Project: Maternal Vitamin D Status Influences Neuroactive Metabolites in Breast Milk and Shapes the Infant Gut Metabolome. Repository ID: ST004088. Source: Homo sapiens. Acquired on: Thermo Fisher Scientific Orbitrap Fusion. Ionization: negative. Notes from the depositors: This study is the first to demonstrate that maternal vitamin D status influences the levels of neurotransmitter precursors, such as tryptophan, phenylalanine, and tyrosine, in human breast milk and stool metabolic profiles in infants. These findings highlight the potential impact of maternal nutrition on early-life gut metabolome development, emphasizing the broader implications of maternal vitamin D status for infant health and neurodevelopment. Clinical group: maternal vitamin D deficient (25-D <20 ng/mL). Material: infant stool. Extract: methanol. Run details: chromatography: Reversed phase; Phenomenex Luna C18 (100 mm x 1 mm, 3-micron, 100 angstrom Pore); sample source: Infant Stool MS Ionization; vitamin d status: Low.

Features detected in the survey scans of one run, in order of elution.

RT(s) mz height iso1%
2164 207.931 1.4e5 -
2164 178.843 3.0e4 -
2164 515.287 2.3e4 -
2165 145.051 3.6e4 -
2166 362.983 5.6e4 -
2168 176.843 2.7e4 -
2168 146.923 2.6e4 -
2168 531.300 2.3e4 -
2169 169.993 2.3e4 -
2169 309.856 4.0e4 -
2170 529.284 3.0e4 -
2170 117.019 9.9e4 -
2173 362.956 4.5e4 -
2173 145.051 3.9e4 -
2173 192.929 3.7e4 -
2174 362.958 2.9e4 -
2174 117.019 9.6e4 -
2174 206.973 5.5e4 -
2174 129.056 3.9e4 -
2175 336.858 5.6e4 -
2176 362.983 5.3e4 -
2176 144.067 8.1e4 -
2176 117.019 9.8e4 -
2178 145.051 4.2e4 -
2180 144.067 7.6e4 -
2180 343.149 2.3e4 -
2181 129.056 4.1e4 -
2181 362.983 3.9e4 -
2181 318.991 2.1e4 -
2182 145.051 4.1e4 -
2183 236.926 4.0e4 -
2184 112.986 6.7e4 -
2185 362.956 3.5e4 -
2187 287.612 2.8e4 27
2189 129.056 5.0e4 -
2190 145.051 3.9e4 -
2190 517.284 3.1e4 -
2190 144.067 8.4e4 -
2191 443.174 7.5e4 -
2191 397.169 2.2e4 -
